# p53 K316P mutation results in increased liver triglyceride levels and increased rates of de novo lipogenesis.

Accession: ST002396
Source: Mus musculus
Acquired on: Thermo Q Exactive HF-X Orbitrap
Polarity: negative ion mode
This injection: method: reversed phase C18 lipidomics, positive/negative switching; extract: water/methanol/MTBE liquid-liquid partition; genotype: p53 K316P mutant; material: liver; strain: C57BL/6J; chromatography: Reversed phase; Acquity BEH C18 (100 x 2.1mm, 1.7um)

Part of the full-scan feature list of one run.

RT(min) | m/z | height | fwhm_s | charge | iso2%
12.93 | 482.989 | 1.2e5 | 21 | - | -
12.93 | 464.999 | 1.2e5 | 18 | - | -
12.93 | 411.006 | 1.2e5 | 40 | - | -
12.93 | 647.467 | 1.0e5 | 29 | - | -
12.96 | 773.496 | 7.5e5 | 8 | 1 | 53
12.96 | 783.526 | 5.2e5 | 10 | 1 | 43
12.96 | 678.641 | 3.9e5 | 7 | - | -
12.96 | 1014.790 | 2.9e5 | 12 | 1 | -
12.96 | 452.037 | 2.3e5 | 26 | - | -
12.96 | 650.051 | 2.0e5 | 42 | - | -
12.96 | 828.576 | 1.7e5 | 25 | - | -
12.96 | 404.998 | 1.6e5 | 15 | - | -
12.96 | 437.023 | 1.3e5 | 19 | - | -
12.96 | 408.992 | 1.3e5 | 41 | - | -
12.96 | 380.997 | 1.2e5 | 37 | - | -
12.96 | 843.065 | 1.2e5 | 14 | - | -
12.96 | 468.992 | 1.1e5 | 29 | - | -
12.96 | 312.992 | 1.1e5 | 22 | - | -
12.96 | 343.000 | 1.0e5 | 19 | - | -
12.96 | 507.007 | 1.0e5 | 18 | - | -
12.98 | 710.668 | 9.6e5 | 7 | 1 | -
12.98 | 1102.791 | 6.6e5 | 18 | 1 | -
12.98 | 1393.920 | 5.4e5 | 11 | 1 | -
12.98 | 746.645 | 3.6e5 | 5 | - | -
12.98 | 681.037 | 2.2e5 | 41 | - | -
12.98 | 1765.949 | 2.0e5 | 36 | - | -
12.98 | 1037.780 | 1.9e5 | 5 | - | -
12.98 | 1415.900 | 1.7e5 | 8 | - | -
12.98 | 312.919 | 1.5e5 | 32 | - | -
12.98 | 308.998 | 1.2e5 | 36 | - | -
12.98 | 475.001 | 1.0e5 | 26 | - | -
12.98 | 310.994 | 1.0e5 | 14 | - | -
13.00 | 988.776 | 4.7e5 | 4 | 1 | -
13.00 | 322.994 | 1.3e5 | 36 | - | -
13.00 | 379.001 | 1.1e5 | 11 | - | -
13.00 | 290.987 | 7.8e4 | 10 | - | -
13.03 | 1441.916 | 6.7e5 | 8 | 1 | -
13.03 | 1011.766 | 2.2e5 | 8 | - | -
13.03 | 347.013 | 9.9e4 | 33 | - | -
13.05 | 1491.932 | 5.1e5 | 11 | 1 | -
13.05 | 1525.890 | 3.2e5 | 11 | 1 | -
13.05 | 722.473 | 2.6e5 | 5 | 2 | -
13.05 | 1593.878 | 2.4e5 | 10 | - | -
13.05 | 1545.873 | 2.0e5 | 11 | - | -
13.05 | 455.014 | 1.7e5 | 41 | - | -
13.05 | 1160.797 | 1.6e5 | 19 | - | -
13.05 | 725.644 | 1.4e5 | 11 | - | -
13.05 | 365.004 | 1.4e5 | 16 | - | -
13.05 | 454.037 | 1.4e5 | 38 | - | -
13.05 | 442.994 | 1.4e5 | 14 | - | -
13.05 | 395.013 | 1.1e5 | 33 | - | -
13.05 | 445.010 | 1.1e5 | 10 | - | -
13.07 | 1535.922 | 8.7e5 | 11 | 1 | -
13.07 | 662.647 | 8.3e5 | 11 | - | -
13.07 | 1603.912 | 5.2e5 | 10 | 1 | -
13.07 | 1594.882 | 4.2e5 | 7 | 1 | -
13.07 | 1483.905 | 3.5e5 | 10 | 1 | -
13.07 | 1620.889 | 2.1e5 | 11 | - | -
13.07 | 1559.920 | 1.9e5 | 8 | 1 | -
13.07 | 756.670 | 1.9e5 | 10 | - | -
13.07 | 886.556 | 1.7e5 | 11 | - | -
13.07 | 673.483 | 1.7e5 | 11 | - | -
13.07 | 1610.859 | 1.4e5 | 10 | - | -
13.07 | 496.101 | 1.4e5 | 11 | - | -
13.07 | 393.016 | 1.0e5 | 10 | - | -
13.07 | 305.023 | 1.0e5 | 10 | - | -
13.07 | 292.984 | 1.0e5 | 10 | - | -
13.07 | 1451.958 | 9.9e4 | 5 | - | -
13.07 | 336.991 | 9.7e4 | 11 | - | -
13.09 | 1585.939 | 1.0e6 | 8 | 1 | 39
13.09 | 1653.926 | 4.1e5 | 7 | 1 | -
13.09 | 1575.906 | 3.9e5 | 5 | - | -
13.09 | 1533.919 | 3.6e5 | 5 | 1 | -
13.09 | 1602.921 | 3.2e5 | 7 | - | -
13.09 | 766.694 | 2.9e5 | 7 | - | -
13.09 | 747.480 | 2.8e5 | 7 | 1 | -
13.09 | 687.628 | 2.6e5 | 5 | - | -
13.09 | 532.214 | 2.5e5 | 20 | - | -
13.09 | 1662.874 | 1.8e5 | 8 | 1 | -
13.09 | 296.997 | 1.5e5 | 25 | - | -
13.09 | 459.027 | 1.5e5 | 15 | - | -
13.09 | 372.991 | 1.3e5 | 15 | - | -
13.09 | 356.998 | 1.2e5 | 8 | - | -
13.09 | 375.007 | 9.8e4 | 8 | - | -
13.09 | 458.989 | 9.5e4 | 10 | - | -
13.12 | 694.673 | 4.1e5 | 7 | 1 | -
13.12 | 740.679 | 3.9e5 | 7 | 1 | -
13.12 | 1801.124 | 2.4e5 | 22 | - | -
13.12 | 1151.812 | 2.3e5 | 5 | - | -
13.12 | 1612.855 | 1.7e5 | 8 | - | -
13.12 | 757.671 | 1.6e5 | 10 | - | -
13.12 | 286.993 | 1.6e5 | 38 | - | -
13.12 | 350.126 | 1.4e5 | 11 | - | -
13.12 | 435.007 | 1.0e5 | 10 | - | -
13.14 | 1433.952 | 9.8e5 | 7 | 1 | 38
13.14 | 1671.899 | 2.1e5 | 10 | - | -
13.14 | 391.001 | 1.5e5 | 41 | - | -
13.16 | 698.624 | 4.7e5 | 10 | 1 | 38
13.16 | 663.650 | 4.0e5 | 10 | - | -
13.16 | 1184.831 | 3.9e5 | 45 | - | -
13.16 | 1577.909 | 3.8e5 | 11 | 1 | -
13.16 | 1552.904 | 3.5e5 | 12 | - | -
13.16 | 1588.954 | 2.7e5 | 5 | - | -
13.16 | 1466.978 | 2.2e5 | 7 | - | -
13.16 | 1841.456 | 2.2e5 | 5 | - | -
13.16 | 344.997 | 1.1e5 | 10 | - | -
13.16 | 288.991 | 9.3e4 | 12 | - | -
13.18 | 1561.938 | 9.9e5 | 5 | 1 | -
13.18 | 1500.989 | 7.9e5 | 7 | 1 | -
13.18 | 1369.916 | 7.4e5 | 5 | 1 | -
13.18 | 692.657 | 4.8e5 | 5 | - | -
13.18 | 1629.925 | 4.1e5 | 4 | 1 | -
13.18 | 693.660 | 4.0e5 | 5 | - | -
13.21 | 1579.910 | 7.6e5 | 4 | - | -
13.23 | 540.089 | 6.9e5 | 283 | - | -
13.23 | 266.152 | 6.9e5 | 45 | - | -
13.25 | 218.719 | 1.0e6 | 5 | - | -
13.30 | 218.724 | 8.7e5 | 11 | - | -
13.30 | 542.089 | 5.2e5 | 294 | - | -
13.30 | 1134.753 | 3.8e5 | 30 | - | -
13.32 | 1546.884 | 9.6e5 | 11 | 1 | 86
13.34 | 299.068 | 5.5e5 | 294 | - | -
13.37 | 1519.962 | 1.0e6 | 7 | 1 | -
13.37 | 1527.906 | 7.3e5 | 8 | 1 | -
13.37 | 810.531 | 5.3e5 | 26 | - | -
13.39 | 1563.953 | 1.0e6 | 11 | 1 | -
13.39 | 1511.933 | 9.3e5 | 8 | 1 | -
13.39 | 353.201 | 8.7e5 | 38 | - | -
13.39 | 1605.923 | 8.5e5 | 15 | 1 | -
13.39 | 1553.911 | 6.9e5 | 19 | 1 | -
13.39 | 722.668 | 5.5e5 | 5 | - | -
13.39 | 677.982 | 4.1e5 | 12 | - | -
13.39 | 767.544 | 4.0e5 | 42 | - | -
13.39 | 830.595 | 3.2e5 | 11 | - | -
13.39 | 1454.976 | 2.8e5 | 7 | - | -
13.39 | 1580.929 | 2.5e5 | 7 | - | -
13.39 | 294.183 | 2.4e5 | 8 | - | -
13.39 | 1572.896 | 2.4e5 | 8 | - | -
13.41 | 1457.949 | 7.3e5 | 7 | 1 | -
13.41 | 738.700 | 6.3e5 | 5 | - | -
13.41 | 1409.951 | 6.3e5 | 7 | 1 | -
13.41 | 1493.946 | 4.8e5 | 8 | 1 | -
13.41 | 441.253 | 2.7e5 | 35 | - | -
13.41 | 1631.936 | 2.7e5 | 7 | - | -
13.41 | 706.673 | 2.3e5 | 5 | - | -
13.43 | 1461.986 | 7.3e5 | 7 | 1 | -
13.43 | 762.509 | 3.8e5 | 25 | - | -
13.43 | 742.541 | 2.4e5 | 7 | - | -
13.46 | 341.109 | 3.9e5 | 8 | - | -
13.46 | 1187.852 | 3.7e5 | 8 | - | -
13.46 | 859.694 | 2.1e5 | 5 | - | -
13.46 | 377.086 | 1.9e5 | 7 | - | -
13.50 | 1419.930 | 9.4e5 | 10 | 1 | -
13.50 | 1184.831 | 2.9e5 | 14 | - | -
13.50 | 223.028 | 1.9e5 | 5 | - | -
13.52 | 1530.925 | 8.0e5 | 12 | 1 | -
13.52 | 1607.938 | 7.2e5 | 12 | - | -
13.52 | 722.705 | 4.7e5 | 7 | - | -
13.52 | 297.153 | 4.7e5 | 15 | - | -
13.52 | 1188.858 | 3.9e5 | 15 | - | -
13.52 | 312.172 | 2.8e5 | 20 | - | -
13.55 | 1371.932 | 5.8e5 | 11 | 1 | -
13.55 | 321.211 | 4.7e5 | 25 | - | -
13.55 | 497.096 | 4.2e5 | 29 | - | -
13.55 | 337.206 | 3.6e5 | 18 | - | -
13.55 | 303.027 | 3.3e5 | 20 | - | -
13.55 | 681.038 | 2.4e5 | 31 | - | -
13.57 | 1800.123 | 4.5e5 | 12 | - | -
13.57 | 285.016 | 3.4e5 | 16 | - | -
13.57 | 1545.905 | 3.2e5 | 7 | - | -
13.57 | 312.919 | 2.6e5 | 18 | - | -
13.59 | 1555.927 | 8.1e5 | 12 | 1 | 76
13.59 | 1533.929 | 5.0e5 | 10 | - | -
13.59 | 862.618 | 3.9e5 | 20 | - | -
13.59 | 1616.883 | 3.1e5 | 11 | - | -
13.62 | 1529.917 | 7.3e5 | 14 | - | -
13.62 | 1608.940 | 4.8e5 | 12 | 1 | -
13.62 | 1582.937 | 4.3e5 | 5 | - | -
13.64 | 1514.945 | 8.7e5 | 15 | 1 | -
13.64 | 1524.994 | 8.0e5 | 7 | 1 | -
13.64 | 1574.911 | 4.4e5 | 8 | - | -
13.64 | 1537.934 | 3.7e5 | 7 | - | -
13.64 | 1175.856 | 3.4e5 | 10 | - | -
13.64 | 452.037 | 2.1e5 | 11 | - | -
13.66 | 423.008 | 2.5e5 | 8 | - | -
13.66 | 1444.938 | 2.3e5 | 7 | - | -
13.66 | 401.004 | 1.7e5 | 11 | - | -
13.68 | 1411.966 | 7.1e5 | 7 | 1 | -
13.68 | 1459.964 | 4.0e5 | 7 | - | -
13.68 | 750.504 | 3.3e5 | 11 | - | -
13.68 | 742.541 | 2.8e5 | 29 | - | -
13.68 | 266.987 | 2.7e5 | 44 | - | -
13.68 | 341.004 | 2.5e5 | 8 | - | -
13.68 | 365.004 | 2.4e5 | 12 | - | -
13.68 | 1216.830 | 2.1e5 | 7 | - | -
13.68 | 1163.350 | 1.9e5 | 5 | - | -
13.68 | 235.926 | 1.7e5 | 55 | - | -
13.68 | 481.011 | 1.6e5 | 10 | - | -
13.68 | 675.498 | 1.5e5 | 8 | - | -
13.71 | 718.488 | 3.4e5 | 7 | - | -
